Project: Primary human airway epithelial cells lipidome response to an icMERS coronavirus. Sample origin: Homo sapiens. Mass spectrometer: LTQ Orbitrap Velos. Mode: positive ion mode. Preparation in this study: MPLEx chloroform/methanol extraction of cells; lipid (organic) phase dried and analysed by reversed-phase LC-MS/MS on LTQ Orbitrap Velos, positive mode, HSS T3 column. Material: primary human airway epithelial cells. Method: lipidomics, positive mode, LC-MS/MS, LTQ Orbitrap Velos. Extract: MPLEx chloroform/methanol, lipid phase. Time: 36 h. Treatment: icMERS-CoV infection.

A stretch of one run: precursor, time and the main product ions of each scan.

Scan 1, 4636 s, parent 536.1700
strong (>30%): 149.0449 281.0512 299.0618 415.0365 417.8571 476.8703
medium (5-30%): 167.0553 320.9197 344.9761 359.0285

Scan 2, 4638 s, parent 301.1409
strong (>30%): 240.2321 301.1414
medium (5-30%): 216.8896 234.8988 258.8988 276.9100 277.8255 282.3153 294.8289
weak (<5%): 276.8163

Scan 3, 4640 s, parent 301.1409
strong (>30%): 241.1071 282.3178 283.2188
medium (5-30%): 199.1154 242.2418 255.3131 257.2238 258.1185 259.2301 284.2894

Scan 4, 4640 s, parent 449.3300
strong (>30%): 290.2593 291.1565 431.4493
medium (5-30%): 141.1306 142.1624 309.2203 331.9071 389.2905 391.2079 432.2990

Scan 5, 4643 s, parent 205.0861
strong (>30%): 91.8767 106.8864 113.1092 130.1225 149.1313 189.0608 194.0672

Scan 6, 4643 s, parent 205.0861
strong (>30%): 149.0571 187.1959
medium (5-30%): 121.1130 147.1458 163.2068 163.9905 188.0052
weak (<5%): 129.0958 176.1540

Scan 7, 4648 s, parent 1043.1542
strong (>30%): 1025.1848 1026.2579
medium (5-30%): 356.2545 728.0049 729.1312 759.9495 958.7083 983.0165 998.1998 1008.1017

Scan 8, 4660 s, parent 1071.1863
strong (>30%): 1054.3097
medium (5-30%): 1011.0680 1025.2036 1053.1268
weak (<5%): 251.2106 600.2079 747.7059 788.8337 986.0532 1013.5656

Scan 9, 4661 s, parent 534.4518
strong (>30%): 415.8600 474.8726 492.8821
medium (5-30%): 288.9088 296.3284 322.9164 347.9252 416.8582 433.8676 475.8739

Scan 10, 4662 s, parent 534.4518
strong (>30%): 415.8815 474.1071 474.9687 516.5157 517.5377
medium (5-30%): 393.4840 433.7892 476.0392 491.6674 499.4666

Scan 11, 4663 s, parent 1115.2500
strong (>30%): 808.7239 863.8126 1028.1797 1038.2236 1055.2018 1056.1500 1080.4148 1097.2806 1098.4115
medium (5-30%): 1031.8993

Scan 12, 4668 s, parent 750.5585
strong (>30%): 707.6881
medium (5-30%): 390.2974 412.3828 594.8014 595.7527 596.7899 626.6804 652.7731 690.2104 732.6698

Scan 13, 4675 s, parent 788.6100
strong (>30%): 184.0168 603.6617
medium (5-30%): 184.9600 769.9918 770.8938
weak (<5%): 771.7350

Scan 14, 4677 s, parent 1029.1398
strong (>30%): 1011.2762 1012.2386
medium (5-30%): 646.5957 749.4464 955.3337 968.3876 969.3503 970.3274 974.1425 1020.4857

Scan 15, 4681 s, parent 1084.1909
strong (>30%): 1025.0760 1067.2964 1068.2611
medium (5-30%): 776.9045 853.6360 901.9216 1000.8575 1026.1165 1026.9377 1069.2123

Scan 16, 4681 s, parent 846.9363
strong (>30%): 184.0733 846.9364
medium (5-30%): 356.3887
weak (<5%): 185.0766 300.3253 338.3782 340.3963 534.6056 590.6588 828.9252

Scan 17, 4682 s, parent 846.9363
strong (>30%): 575.6202 661.7789 828.9603 830.0537
medium (5-30%): 300.3689 357.4042 547.6352 786.9110 787.7068 788.7236

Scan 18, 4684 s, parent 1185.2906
strong (>30%): 1100.1580 1167.3989 1168.5411
medium (5-30%): 839.8583 953.0125 989.3269 1142.1741 1149.6060 1150.6909 1164.2484

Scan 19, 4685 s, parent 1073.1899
strong (>30%): 1014.1469 1055.1969 1056.2656
medium (5-30%): 704.8770 791.5946 897.1760 988.8296 1015.3435 1028.7883 1039.4332

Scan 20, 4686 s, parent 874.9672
strong (>30%): 300.3284 575.6039
medium (5-30%): 338.4169 577.6016 601.7531 603.6851 857.0447 858.0521
weak (<5%): 689.7615 790.7386

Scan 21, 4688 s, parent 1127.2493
strong (>30%): 1069.1473 1109.3867 1110.3209
medium (5-30%): 662.5391 747.9041 1021.9910 1065.1584 1067.2079 1078.7771 1084.3048

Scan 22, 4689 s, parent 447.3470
strong (>30%): 141.1266 289.1082
medium (5-30%): 85.1219 99.0923 307.1924
weak (<5%): 148.9740 429.3387

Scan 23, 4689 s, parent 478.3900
strong (>30%): 419.8526
medium (5-30%): 304.9049 322.9151 360.8389 418.8565
weak (<5%): 263.9016 337.2733 437.8619

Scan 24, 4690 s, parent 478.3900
strong (>30%): 337.3978 420.3089 460.4149 461.3460
medium (5-30%): 347.2407 393.2766 434.3621 435.3775 442.4954 443.5067

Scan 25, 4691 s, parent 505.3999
strong (>30%): 445.3694 487.4576
medium (5-30%): 283.1687 447.3062 459.4264 463.0878 469.7112 488.2809 489.1221 496.8732

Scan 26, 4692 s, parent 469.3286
strong (>30%): 329.1917 409.1927 451.3554 452.4042
medium (5-30%): 381.2291 410.3554 411.2692 423.5111 425.3342 427.2257

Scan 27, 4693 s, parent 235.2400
strong (>30%): 118.1227
medium (5-30%): 193.0205
weak (<5%): 105.0336 156.9991 179.1068 207.0804 217.1951

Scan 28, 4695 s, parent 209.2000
strong (>30%): 149.0276 167.0493 191.0749
medium (5-30%): 139.1429 151.1893 163.1889 182.2313 192.0873
weak (<5%): 150.1043 153.1232

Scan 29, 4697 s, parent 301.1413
strong (>30%): 240.2798 241.2361 283.2209
medium (5-30%): 225.2303 243.0314 245.1403 254.9542 257.1761 259.2586 284.2151

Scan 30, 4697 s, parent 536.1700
strong (>30%): 149.0450 281.0512 299.0618 415.0366 417.8573 476.8702
medium (5-30%): 167.0556 320.9194 344.9764 359.0286

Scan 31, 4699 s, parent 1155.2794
strong (>30%): 448.4886 566.5139 1081.5072 1095.3027 1096.1858 1119.4908 1137.4181 1138.5042
medium (5-30%): 459.3423 793.1671

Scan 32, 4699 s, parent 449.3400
strong (>30%): 141.1353 290.1949 291.2577 431.4001
medium (5-30%): 142.1826 309.2411 389.2015 390.2491 432.2949 433.3020

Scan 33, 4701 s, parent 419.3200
strong (>30%): 360.8394
medium (5-30%): 117.0700 149.0236
weak (<5%): 359.8341 378.8515

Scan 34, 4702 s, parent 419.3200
strong (>30%): 127.0734 275.1295 293.2838 401.3167
medium (5-30%): 148.9876 221.2141 297.2352 359.2166 361.2313 402.2996

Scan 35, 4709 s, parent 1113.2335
strong (>30%): 772.9792 992.4086 1011.2726 1026.6631 1051.1548 1053.1355 1054.1450 1095.1229 1096.1796 1104.8380

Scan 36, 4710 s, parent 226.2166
strong (>30%): 166.0994 167.1703 208.1837
medium (5-30%): 123.1442 141.0760 150.1446 155.1393 168.1825 184.1709 209.1860

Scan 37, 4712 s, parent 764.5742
strong (>30%): 605.6981 721.6849 746.7646
medium (5-30%): 579.6227 623.6875 640.8700 704.5029 705.6080 745.9222 747.7407

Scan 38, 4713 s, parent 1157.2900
strong (>30%): 546.6113 809.1825 999.1959 1029.1825 1112.3350 1139.1741 1140.3986
medium (5-30%): 1027.3844 1069.6765 1127.4126

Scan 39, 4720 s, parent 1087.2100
strong (>30%): 1026.9191 1069.2588 1070.2412
medium (5-30%): 623.7008 751.5596 938.9366 1002.2257 1052.6868 1057.8611 1059.7246

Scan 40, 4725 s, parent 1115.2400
strong (>30%): 730.6062 1055.1536 1058.0052 1097.2726 1098.1948
medium (5-30%): 375.7882 754.8253 984.4856 987.4314 1079.4667

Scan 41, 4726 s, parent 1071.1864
strong (>30%): 1053.0480 1054.3165
medium (5-30%): 664.9554 719.9955 889.0573 940.0493 986.5741 1011.3782 1028.1104 1035.5950

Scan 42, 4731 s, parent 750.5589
strong (>30%): 707.7104
medium (5-30%): 390.2884 412.3874 609.7023 626.7317 627.7209 652.7144 690.7668 732.6133 733.6611

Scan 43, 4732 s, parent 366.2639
strong (>30%): 306.2815 348.2941 349.2054
medium (5-30%): 279.1741 308.3837 320.3373 321.2104 322.3077 323.7791 338.3470

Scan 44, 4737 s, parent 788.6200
strong (>30%): 184.1066 603.6555
medium (5-30%): 770.8170 771.6677
weak (<5%): 185.0619 665.0989 728.4762 729.3033 769.9575

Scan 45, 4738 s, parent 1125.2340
strong (>30%): 1107.2092 1108.4147
medium (5-30%): 869.7316 892.8995 923.2087 1000.1890 1025.3979 1065.3571 1069.0552 1090.3746

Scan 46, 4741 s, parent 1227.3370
strong (>30%): 1210.5089
medium (5-30%): 650.6302 893.8911 943.5555 1093.0945 1121.8627 1167.3268 1168.4126 1209.4081 1211.1670

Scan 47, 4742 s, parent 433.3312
strong (>30%): 127.0845 141.0602 275.1457 289.0360 320.9793 322.9352 415.3372 416.3813
medium (5-30%): 210.9504 373.1599

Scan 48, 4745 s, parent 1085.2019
strong (>30%): 1027.1746 1067.2874 1068.4532
medium (5-30%): 991.9281 1018.0719 1022.1130 1025.0356 1025.9202 1029.7031 1040.1913

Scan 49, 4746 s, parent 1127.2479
strong (>30%): 1109.2834
medium (5-30%): 758.7991 784.8688 847.6322 866.9655 873.1061 944.0598 963.6543 1069.8734 1082.5033

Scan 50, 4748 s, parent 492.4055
strong (>30%): 447.3990 474.4893 475.4590
medium (5-30%): 419.4175 431.8257 432.5170 433.4052 434.2928 435.2881 457.3695

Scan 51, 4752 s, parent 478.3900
strong (>30%): 419.8528
medium (5-30%): 304.9052 322.9149 360.8387 418.8556
weak (<5%): 167.9948 263.9012 437.8590

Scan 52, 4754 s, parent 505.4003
strong (>30%): 487.4617
medium (5-30%): 283.1491 364.3615 417.3830 420.3341 445.3048 446.2787 447.4483 488.3916 497.2234

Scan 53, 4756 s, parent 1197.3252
strong (>30%): 833.4833 1049.1594 1137.1066 1155.5601 1161.1224 1179.3619 1180.4182
medium (5-30%): 1118.2854 1151.5287 1152.4644

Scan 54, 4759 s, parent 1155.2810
strong (>30%): 692.0939 805.0624 842.8804 890.0692 1094.2162 1137.3269
medium (5-30%): 758.6720 980.0713 1058.5863 1109.3737

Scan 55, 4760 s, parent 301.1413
strong (>30%): 301.1412
medium (5-30%): 240.2328 277.8253
weak (<5%): 234.8985 245.0799 258.8992 276.8167 276.9095 282.3160 294.8279

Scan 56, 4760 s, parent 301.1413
strong (>30%): 240.3024 241.1976 283.2215
medium (5-30%): 226.2045 245.1659 255.2350 257.1656 259.0768 282.2933 284.3096

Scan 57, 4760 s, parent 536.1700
strong (>30%): 149.0450 281.0515 299.0621 415.0370 417.8575 476.8706
medium (5-30%): 167.0554 320.9195 344.9769 359.0289

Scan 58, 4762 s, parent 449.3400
strong (>30%): 141.1530 290.2955 291.2519 431.4561
medium (5-30%): 99.1299 142.0483 308.3003 309.2820 389.3122 432.3633

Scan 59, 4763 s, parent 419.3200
strong (>30%): 360.8390
medium (5-30%): 117.0699 149.0233
weak (<5%): 359.8339 378.8508

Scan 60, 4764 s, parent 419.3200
strong (>30%): 127.0771 275.1202 401.3101
medium (5-30%): 85.0869 149.0446 293.2473 297.2968 359.2354 361.1220 402.3432

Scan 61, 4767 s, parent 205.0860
strong (>30%): 148.9728 163.1939 187.1103
medium (5-30%): 130.1648 135.1470 159.0480 162.1156 164.0259 177.1003 188.2182

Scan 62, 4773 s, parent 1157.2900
strong (>30%): 546.6187 619.9408 635.5143 666.5457 752.9701 795.8855 810.4335 868.0433 995.9817 1099.2100

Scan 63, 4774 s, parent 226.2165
strong (>30%): 166.0930 167.1640
medium (5-30%): 86.0938 141.1362 150.1010 168.1008 184.1537 208.1397 209.2173
weak (<5%): 169.1794

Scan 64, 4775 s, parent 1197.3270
strong (>30%): 905.6343 923.2250 1010.1841 1043.8101 1069.1392 1114.2286 1122.0638 1140.3317 1181.4344
medium (5-30%): 933.1245

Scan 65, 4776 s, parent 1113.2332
strong (>30%): 938.3979 1095.2594 1096.1914
medium (5-30%): 356.4170 578.7250 599.8254 738.3873 1052.8428 1053.9775 1096.9260

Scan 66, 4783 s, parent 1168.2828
strong (>30%): 835.8292 1084.5168 1110.0276 1125.4388 1151.2418 1152.8661
medium (5-30%): 746.8672 834.7349 1041.6038 1108.4774

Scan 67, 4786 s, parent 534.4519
strong (>30%): 415.8621 474.8734 492.8824
medium (5-30%): 288.9075 300.9112 322.9134 347.9226 433.8667 475.8716 493.8794

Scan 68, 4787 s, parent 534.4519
strong (>30%): 415.8983 474.2139 475.0726 516.3622 517.3818
medium (5-30%): 296.3376 393.4202 433.9430 476.1360 499.4741

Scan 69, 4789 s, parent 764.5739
strong (>30%): 102.1279 184.0733
medium (5-30%): 164.0090 185.0771 186.0776 412.0977 623.5027 646.7434 656.7720 745.8198

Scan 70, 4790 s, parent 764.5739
strong (>30%): 623.5575 746.6678 747.7395
medium (5-30%): 184.1292 605.7240 679.6589 704.6226 705.6378 721.7690 734.2793

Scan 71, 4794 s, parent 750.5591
strong (>30%): 707.5538
medium (5-30%): 386.9573 390.2559 412.3285 609.5802 626.6989 652.7007 690.5267 708.1747 732.7490

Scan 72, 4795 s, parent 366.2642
strong (>30%): 306.1460 322.3778 348.2942 349.4330
medium (5-30%): 281.2948 282.2514 307.1978 308.2261 323.3408 324.2242

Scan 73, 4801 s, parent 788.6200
strong (>30%): 184.0020
medium (5-30%): 603.6517 770.7700
weak (<5%): 185.0449 728.6010 730.7482 770.0020 771.8590

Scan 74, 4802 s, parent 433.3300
strong (>30%): 98.9843
medium (5-30%): 208.9531 210.9500
weak (<5%): 149.0237 212.9456

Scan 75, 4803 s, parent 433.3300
strong (>30%): 127.0894 141.1070 275.1542 289.1537 320.9509 322.9621 373.1932 415.4125 416.3759
medium (5-30%): 293.2495

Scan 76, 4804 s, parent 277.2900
strong (>30%): 132.1172 146.1171
medium (5-30%): 217.1636 259.1988 260.1286
weak (<5%): 146.8912 235.2089

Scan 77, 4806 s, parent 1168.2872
strong (>30%): 1110.5748 1150.3167 1151.4518 1159.3710
medium (5-30%): 830.5510 834.8112 838.9957 843.1655 885.5536 1082.1843

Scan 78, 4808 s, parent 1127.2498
strong (>30%): 1109.3793
medium (5-30%): 953.6863 1042.9340 1053.0813 1065.3151 1067.2578 1068.1682 1083.0134 1091.7289 1110.3369

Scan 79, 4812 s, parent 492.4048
strong (>30%): 447.3973 474.4452
medium (5-30%): 416.3680 432.1218 433.1692 434.3112 446.3799 457.4247 475.4007 483.9756

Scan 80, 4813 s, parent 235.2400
strong (>30%): 118.1227
medium (5-30%): 193.0204
weak (<5%): 105.0336 156.9999 207.0801 217.1953

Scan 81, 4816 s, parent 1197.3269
strong (>30%): 381.1661 776.7410 862.6897 1010.8297 1015.3698 1136.5554 1169.4866 1175.2906 1179.5320 1180.2200

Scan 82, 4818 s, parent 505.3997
strong (>30%): 445.2580 487.4928
medium (5-30%): 421.2187 431.1977 446.0703 447.2182 461.1859 462.3855 488.3029 496.8203

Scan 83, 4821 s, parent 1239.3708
strong (>30%): 1221.6233 1222.4036
medium (5-30%): 641.0707 654.7635 1089.5106 1178.5001 1179.4165 1180.5779 1195.5282 1212.3357

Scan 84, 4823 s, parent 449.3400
strong (>30%): 141.0675 142.1405 289.2749 290.1542 291.2403 309.2634 389.2130 391.3961 431.3199 432.2622

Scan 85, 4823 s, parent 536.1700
strong (>30%): 149.0451 281.0515 299.0621 415.0371 476.8707
medium (5-30%): 167.0556 344.9766 359.0288 417.8574 503.1082

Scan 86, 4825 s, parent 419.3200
strong (>30%): 360.8391
medium (5-30%): 117.0699 149.0235
weak (<5%): 335.8312 359.8455

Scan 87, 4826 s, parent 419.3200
strong (>30%): 127.0373 275.1331 401.3573
medium (5-30%): 148.9378 221.2429 293.1869 297.1762 359.0860 361.0913 402.3015

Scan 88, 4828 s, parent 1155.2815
strong (>30%): 972.1646 1137.3602
medium (5-30%): 564.5314 698.2056 719.8755 969.3400 992.7645 995.1155 1013.1880 1025.5934

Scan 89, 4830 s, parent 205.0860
strong (>30%): 149.0118
medium (5-30%): 121.1357 123.1100 141.1873 143.1838 149.9171 163.0947 177.0894 187.2130 188.1112

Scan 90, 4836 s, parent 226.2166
strong (>30%): 86.1016 166.1167 167.1260 208.2208
medium (5-30%): 100.1312 141.0984 150.1088 167.9132 184.0975 209.1926

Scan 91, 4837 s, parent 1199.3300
strong (>30%): 980.1405 1114.3748 1140.1421 1156.4084 1157.3676 1181.4222 1185.1227
medium (5-30%): 574.6138 1006.9515 1139.3418

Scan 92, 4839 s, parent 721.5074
strong (>30%): 184.0068 580.6647 661.6058 703.4573 704.5225 705.6074
medium (5-30%): 595.4768 663.5386 677.1719 685.4542

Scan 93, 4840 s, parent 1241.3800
strong (>30%): 1223.2690 1224.3964 1241.3668
medium (5-30%): 295.3445 1074.2166 1121.5776 1138.3087 1181.1682 1212.4136 1214.2367

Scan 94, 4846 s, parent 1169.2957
strong (>30%): 1111.1399 1152.2568 1152.9309
medium (5-30%): 785.9858 808.7449 1024.8727 1058.3129 1082.1865 1107.9685 1117.5636

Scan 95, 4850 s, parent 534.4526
strong (>30%): 415.8604 474.8729 492.8825
medium (5-30%): 288.9110 296.3315 322.9184 347.9228 433.8698 475.8725 493.8810

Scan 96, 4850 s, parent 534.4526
strong (>30%): 474.1436 475.1178 516.5049 517.5035
medium (5-30%): 393.3472 416.0283 461.3593 476.1237 477.1778 492.2845

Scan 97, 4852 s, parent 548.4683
strong (>30%): 475.5693 488.2226 530.5095 531.5093
medium (5-30%): 463.4563 474.8956 489.2346 490.4109 506.5309 513.4681

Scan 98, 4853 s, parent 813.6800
strong (>30%): 184.0771 795.8861
medium (5-30%): 207.9500 726.7112 753.6970 754.6807
weak (<5%): 184.9240 606.7437 728.8317 755.6637

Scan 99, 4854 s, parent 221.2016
strong (>30%): 203.2134
medium (5-30%): 149.1042 161.1924 162.0487 163.2091 165.1824 179.2130 193.2452 204.2060
weak (<5%): 177.1520

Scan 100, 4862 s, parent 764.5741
strong (>30%): 704.7867 721.6493 746.5625 747.7953
medium (5-30%): 605.4756 640.6860 679.5912 690.2830 702.0698 705.6014
